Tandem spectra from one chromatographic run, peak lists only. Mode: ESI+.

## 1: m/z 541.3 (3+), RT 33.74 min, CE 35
736.7/1.00
491.5/0.14
509.9/0.10
737.4/0.09
525.8/0.08
680.3/0.06
497.8/0.04

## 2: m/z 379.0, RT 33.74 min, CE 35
311.0/1.00
310.1/0.36

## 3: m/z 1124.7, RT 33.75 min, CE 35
1066.6/1.00
1065.6/0.56
1106.7/0.21
1105.7/0.14
995.6/0.07
994.6/0.05
1038.6/0.04
1096.6/0.04
1095.7/0.03

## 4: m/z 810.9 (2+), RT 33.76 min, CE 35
736.4/1.00
737.0/0.81
679.9/0.52
680.5/0.37
788.2/0.30
1164.6/0.27
1165.6/0.18
665.8/0.14
1065.5/0.13
793.5/0.12
722.4/0.12
1221.6/0.11
723.1/0.11
666.5/0.10
1222.6/0.08
727.6/0.06
1066.6/0.05
801.7/0.05
792.8/0.05
994.5/0.05
789.0/0.04
728.2/0.04

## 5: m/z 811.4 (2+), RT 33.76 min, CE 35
736.8/1.00
680.5/0.42
788.4/0.21
1165.6/0.16
737.6/0.14
1164.5/0.13
679.8/0.13
666.2/0.11
722.9/0.11
794.1/0.08
1222.6/0.08
801.9/0.07
1066.5/0.07
1065.5/0.06
1166.6/0.06
727.7/0.06
723.6/0.05
793.2/0.05
1221.6/0.04
308.3/0.03
667.2/0.03

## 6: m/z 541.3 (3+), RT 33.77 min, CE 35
736.9/1.00
491.8/0.12
509.9/0.07
498.1/0.05
525.7/0.05
680.3/0.05

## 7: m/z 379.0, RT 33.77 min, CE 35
310.9/1.00
310.1/0.41

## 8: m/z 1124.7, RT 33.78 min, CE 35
1066.7/1.00
1065.7/0.76
1106.7/0.27
1105.6/0.17
995.6/0.07
994.5/0.05
1096.7/0.05
1038.6/0.04

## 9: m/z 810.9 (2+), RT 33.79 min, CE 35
736.4/1.00
737.0/0.79
680.1/0.75
788.1/0.23
1164.6/0.22
666.1/0.19
1165.6/0.16
1065.5/0.12
722.3/0.11
1221.6/0.10
723.0/0.10
1222.6/0.09
801.7/0.08
727.7/0.08
681.0/0.08
793.7/0.07
1066.5/0.06
792.8/0.06
994.4/0.05
789.0/0.05
308.3/0.03
456.2/0.03

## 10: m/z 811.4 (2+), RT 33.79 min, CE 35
736.6/1.00
680.5/0.38
679.9/0.25
737.5/0.20
788.6/0.17
1164.5/0.15
666.1/0.13
1165.5/0.12
787.8/0.09
793.2/0.08
723.1/0.08
1065.5/0.07
794.0/0.06
722.4/0.05
802.2/0.05
1222.6/0.05
1221.5/0.05
1066.4/0.04
727.7/0.04
1166.6/0.04
994.5/0.03
801.5/0.03

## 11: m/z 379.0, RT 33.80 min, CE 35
311.0/1.00
310.0/0.30

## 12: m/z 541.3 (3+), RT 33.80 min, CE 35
736.8/1.00
509.9/0.09
737.5/0.08
491.8/0.08
680.3/0.05
525.7/0.05
498.2/0.03

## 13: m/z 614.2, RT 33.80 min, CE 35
451.2/1.00
596.4/0.98
539.2/0.93
450.6/0.90
581.4/0.89
399.3/0.88
566.9/0.78
595.7/0.72
335.0/0.51
452.4/0.47
586.5/0.43
582.3/0.37
525.1/0.37
401.4/0.37
400.3/0.36
517.3/0.32
448.4/0.29
453.4/0.28
532.0/0.25
194.9/0.23
457.5/0.21
375.1/0.18

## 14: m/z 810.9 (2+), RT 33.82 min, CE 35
736.6/1.00
679.8/0.32
680.5/0.28
1164.5/0.15
666.2/0.15
722.7/0.14
787.9/0.12
788.5/0.10
737.5/0.08
1221.6/0.08
1165.6/0.07
1065.5/0.06
793.2/0.06
1222.6/0.05
727.8/0.04
801.6/0.04
1066.5/0.03

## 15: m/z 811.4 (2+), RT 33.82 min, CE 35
736.7/1.00
680.5/0.39
737.5/0.30
679.8/0.26
788.2/0.20
1164.6/0.17
1165.5/0.13
666.1/0.12
723.2/0.09
793.2/0.08
789.1/0.08
1066.6/0.07
801.9/0.07
1065.4/0.06
1221.6/0.06
728.3/0.06
1166.6/0.06
666.9/0.05
794.0/0.05
1222.5/0.05
722.4/0.05
994.5/0.04

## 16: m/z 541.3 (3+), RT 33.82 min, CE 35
736.8/1.00
491.6/0.12
737.4/0.10
509.8/0.09
680.2/0.06
525.9/0.05
498.0/0.04

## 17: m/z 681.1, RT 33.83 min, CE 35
329.1/1.00
314.1/0.16
260.1/0.04
353.2/0.03

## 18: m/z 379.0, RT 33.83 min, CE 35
311.0/1.00
310.0/0.29

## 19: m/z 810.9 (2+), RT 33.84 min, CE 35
736.6/1.00
680.1/0.51
788.1/0.22
737.4/0.18
1164.5/0.18
1165.6/0.11
1065.4/0.10
722.4/0.09
723.0/0.09
665.9/0.09
1221.5/0.08
680.9/0.08
793.5/0.05
1222.6/0.05
792.9/0.04
994.5/0.04
1066.6/0.04
666.6/0.04
727.6/0.04
794.3/0.03
788.9/0.03

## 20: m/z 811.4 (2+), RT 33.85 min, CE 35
736.7/1.00
680.2/0.56
737.5/0.36
788.5/0.27
1165.6/0.18
666.3/0.13
722.9/0.12
1164.5/0.12
681.1/0.11
793.7/0.11
1222.5/0.08
802.2/0.07
1066.5/0.07
1166.6/0.05
1065.5/0.05
728.7/0.05
1223.3/0.04
727.7/0.04
995.5/0.04
994.5/0.04
667.1/0.04
1221.5/0.03

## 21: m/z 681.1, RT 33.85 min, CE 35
329.1/1.00
314.1/0.17
353.1/0.04
260.1/0.03

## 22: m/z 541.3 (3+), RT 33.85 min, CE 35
736.8/1.00
491.5/0.11
509.9/0.10
737.5/0.07
680.4/0.04
525.9/0.04

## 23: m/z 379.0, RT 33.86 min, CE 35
311.0/1.00
310.0/0.30

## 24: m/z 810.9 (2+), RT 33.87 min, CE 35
736.6/1.00
680.1/0.60
1164.6/0.18
788.1/0.15
666.1/0.14
722.6/0.13
737.5/0.11
793.2/0.09
1165.5/0.08
1221.6/0.08
1065.4/0.07
727.6/0.05
789.1/0.05
1222.6/0.05
994.5/0.04
680.9/0.04
801.7/0.04
308.2/0.04
793.9/0.03
1066.4/0.03

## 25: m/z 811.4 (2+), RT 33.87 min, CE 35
736.7/1.00
680.3/0.55
737.5/0.26
788.4/0.19
1165.6/0.18
723.0/0.14
681.1/0.13
1164.6/0.09
666.7/0.09
1222.6/0.08
793.3/0.07
794.1/0.06
666.1/0.06
801.8/0.05
1166.5/0.05
1066.6/0.05
1065.7/0.05
1221.5/0.04

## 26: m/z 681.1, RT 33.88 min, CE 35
329.1/1.00
314.1/0.15
353.0/0.04

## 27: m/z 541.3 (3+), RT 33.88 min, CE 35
736.8/1.00
491.6/0.12
509.8/0.10
525.8/0.07
737.4/0.07
680.3/0.04

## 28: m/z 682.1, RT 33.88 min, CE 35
329.1/1.00
330.1/0.90
314.2/0.19
315.2/0.16
354.1/0.04
260.2/0.04
353.1/0.04

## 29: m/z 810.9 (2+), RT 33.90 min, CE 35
736.6/1.00
680.1/0.52
1164.5/0.17
666.1/0.15
722.7/0.13
788.6/0.11
1165.5/0.09
737.5/0.08
787.8/0.08
793.2/0.07
1221.6/0.06
1065.5/0.06
727.8/0.04
1222.5/0.04
994.5/0.04
681.0/0.03
308.3/0.03
456.2/0.03

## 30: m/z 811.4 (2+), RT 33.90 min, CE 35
737.1/1.00
680.6/0.45
736.4/0.27
788.4/0.20
679.9/0.17
1165.5/0.17
666.2/0.15
722.8/0.11
1164.6/0.10
793.8/0.09
1222.6/0.07
728.7/0.06
789.2/0.06
1066.5/0.06
1166.5/0.05
802.2/0.04
1065.5/0.04
723.6/0.04
1221.6/0.03
995.4/0.03

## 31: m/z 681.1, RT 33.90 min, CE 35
329.1/1.00
314.1/0.16
353.1/0.04

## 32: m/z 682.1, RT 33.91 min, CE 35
329.1/1.00
330.1/0.86
314.0/0.18
315.2/0.14
353.0/0.04
260.2/0.04
354.1/0.03

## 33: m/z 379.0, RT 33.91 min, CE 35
311.0/1.00
310.1/0.44

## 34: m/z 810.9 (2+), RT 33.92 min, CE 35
736.6/1.00
680.1/0.50
788.1/0.17
1164.5/0.16
1165.5/0.10
737.5/0.09
665.9/0.07
1221.6/0.07
723.2/0.07
722.4/0.06
1222.6/0.05
666.7/0.05
793.5/0.05
1066.5/0.04
1065.5/0.04
994.5/0.04
789.0/0.04
727.9/0.04
801.7/0.03
792.9/0.03
1166.6/0.03

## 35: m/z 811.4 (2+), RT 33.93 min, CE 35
736.7/1.00
680.2/0.47
737.5/0.18
788.3/0.17
666.1/0.12
1164.6/0.11
1165.6/0.11
722.7/0.11
681.0/0.09
802.1/0.08
1065.5/0.06
794.1/0.06
728.2/0.06
1221.5/0.05
789.0/0.05
1222.6/0.05
1066.5/0.05
793.1/0.04
667.0/0.04
994.5/0.03
1166.6/0.03

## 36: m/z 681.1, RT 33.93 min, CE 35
329.1/1.00
314.1/0.19
353.1/0.04

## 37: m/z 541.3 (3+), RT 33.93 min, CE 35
736.7/1.00
491.5/0.16
737.4/0.11
509.9/0.08
525.9/0.07
680.2/0.05

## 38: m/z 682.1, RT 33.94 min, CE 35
329.1/1.00
330.1/0.95
314.1/0.17
315.1/0.13
353.1/0.05
260.1/0.03

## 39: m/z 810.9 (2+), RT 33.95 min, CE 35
736.3/1.00
737.1/0.99
679.8/0.51
680.5/0.50
1164.5/0.29
666.1/0.21
1165.5/0.19
722.7/0.19
788.6/0.18
793.3/0.18
787.8/0.17
1065.4/0.17
1221.6/0.13
1222.5/0.09
801.7/0.07
1066.5/0.07
727.6/0.06
994.3/0.06
794.0/0.05
538.2/0.05
308.2/0.04
555.4/0.03

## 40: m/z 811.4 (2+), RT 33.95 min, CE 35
736.7/1.00
680.2/0.54
737.5/0.34
788.3/0.20
681.1/0.19
1165.5/0.15
722.8/0.13
666.5/0.12
1066.5/0.09
794.0/0.09
1222.6/0.08
1164.5/0.08
723.8/0.07
1166.6/0.07
789.0/0.07
793.3/0.06
1221.6/0.06
1065.5/0.05
727.8/0.05
728.6/0.04
802.1/0.04
665.8/0.04

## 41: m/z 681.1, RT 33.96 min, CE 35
329.1/1.00
314.1/0.15
353.1/0.03

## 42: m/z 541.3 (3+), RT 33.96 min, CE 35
736.9/1.00
491.5/0.09
509.9/0.08
525.9/0.06
680.2/0.05

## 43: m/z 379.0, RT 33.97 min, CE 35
311.0/1.00
310.0/0.37

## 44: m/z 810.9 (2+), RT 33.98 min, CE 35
736.4/1.00
680.0/0.70
737.0/0.70
788.2/0.25
1164.5/0.23
666.2/0.19
1165.6/0.15
1065.5/0.14
793.5/0.12
722.3/0.12
723.1/0.12
1221.5/0.09
801.6/0.08
680.9/0.07
1222.6/0.06
727.7/0.05
728.7/0.05
994.5/0.05
1066.6/0.04
789.0/0.04
308.3/0.04
456.2/0.04

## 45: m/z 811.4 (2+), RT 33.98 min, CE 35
736.6/1.00
680.1/0.43
737.5/0.25
788.1/0.16
1164.5/0.13
681.0/0.11
1165.5/0.11
723.1/0.10
666.5/0.08
1065.4/0.07
802.1/0.06
1222.5/0.06
1066.4/0.06
789.0/0.06
665.9/0.05
722.4/0.05
727.9/0.05
793.3/0.05
1221.6/0.05
793.9/0.04
1166.5/0.04
994.4/0.03

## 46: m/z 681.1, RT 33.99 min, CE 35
329.1/1.00
314.0/0.18
353.0/0.04
260.1/0.04

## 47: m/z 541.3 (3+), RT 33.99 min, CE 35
736.8/1.00
491.6/0.12
509.9/0.12
526.0/0.07
680.2/0.04
498.0/0.03

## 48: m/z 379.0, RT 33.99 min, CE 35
311.0/1.00
310.0/0.31

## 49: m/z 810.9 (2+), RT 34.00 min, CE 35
736.6/1.00
679.8/0.29
680.6/0.23
1164.6/0.21
737.5/0.15
788.6/0.14
722.6/0.14
666.0/0.14
1165.6/0.09
1065.5/0.08
787.9/0.08
1221.6/0.08
793.4/0.08
1066.5/0.05
801.8/0.04
1222.6/0.04
727.7/0.03
308.2/0.03

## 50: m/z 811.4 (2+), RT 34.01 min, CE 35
737.1/1.00
736.5/0.66
680.2/0.58
788.2/0.23
1165.5/0.22
1164.5/0.22
722.8/0.20
681.0/0.19
793.8/0.16
666.5/0.14
789.0/0.09
738.0/0.09
1066.6/0.09
801.7/0.08
723.6/0.08
1065.5/0.08
728.0/0.08
1222.7/0.07
665.8/0.06
1166.6/0.06
308.2/0.06
1221.6/0.05

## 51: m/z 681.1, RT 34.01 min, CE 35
329.1/1.00
314.1/0.18
353.0/0.05
260.3/0.04

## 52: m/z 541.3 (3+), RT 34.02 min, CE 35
737.0/1.00
491.6/0.14
736.4/0.13
525.9/0.07
509.9/0.06
680.2/0.04
498.1/0.03

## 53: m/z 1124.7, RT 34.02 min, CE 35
1066.6/1.00
1065.6/0.28
1106.7/0.24
1105.6/0.07
995.6/0.06
1096.7/0.03
994.7/0.03

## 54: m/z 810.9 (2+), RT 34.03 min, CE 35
736.6/1.00
679.9/0.29
680.5/0.25
1164.5/0.18
666.1/0.15
787.8/0.12
722.6/0.11
1165.5/0.09
788.5/0.09
1221.6/0.08
1065.5/0.07
737.6/0.07
793.6/0.07
727.8/0.05
1222.6/0.04
994.5/0.04
1066.4/0.04
801.7/0.04

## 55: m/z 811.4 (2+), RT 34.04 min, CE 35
736.7/1.00
680.2/0.45
737.5/0.32
788.5/0.20
1165.5/0.16
681.0/0.15
722.8/0.12
666.6/0.10
1164.5/0.10
728.2/0.09
1222.5/0.09
1066.5/0.08
793.8/0.07
1166.5/0.06
793.2/0.06
1065.4/0.05
1223.5/0.05
723.5/0.04
802.5/0.04
1221.4/0.04
801.9/0.04
308.2/0.04

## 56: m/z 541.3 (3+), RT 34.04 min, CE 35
736.7/1.00
491.6/0.15
737.4/0.10
509.8/0.09
525.8/0.06
680.2/0.06
498.4/0.03

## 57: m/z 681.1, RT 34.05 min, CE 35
329.1/1.00
314.2/0.18
353.1/0.04

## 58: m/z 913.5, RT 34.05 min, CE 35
737.0/1.00
839.0/0.80
651.6/0.64
825.9/0.27

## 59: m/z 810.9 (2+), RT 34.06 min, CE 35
736.6/1.00
680.1/0.55
788.1/0.22
1164.5/0.22
722.6/0.12
665.9/0.10
1065.5/0.10
1165.5/0.10
737.5/0.09
793.2/0.08
666.6/0.08
1221.5/0.07
681.0/0.06
1066.6/0.05
727.8/0.05
1222.6/0.05
801.7/0.04
794.0/0.04
994.4/0.04
789.1/0.03
308.2/0.03
723.6/0.03

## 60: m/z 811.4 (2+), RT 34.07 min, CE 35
736.8/1.00
680.2/0.46
737.5/0.27
1165.6/0.18
788.3/0.17
681.1/0.13
666.2/0.11
722.9/0.10
1164.6/0.09
794.1/0.08
1166.6/0.07
1222.6/0.07
1066.4/0.05
789.1/0.05
1065.5/0.04
995.6/0.04
723.5/0.04
793.3/0.04
1067.6/0.04
1221.7/0.04
728.6/0.04
666.9/0.04

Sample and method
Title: Comparison of leaf metabolites among spinach varieties 2
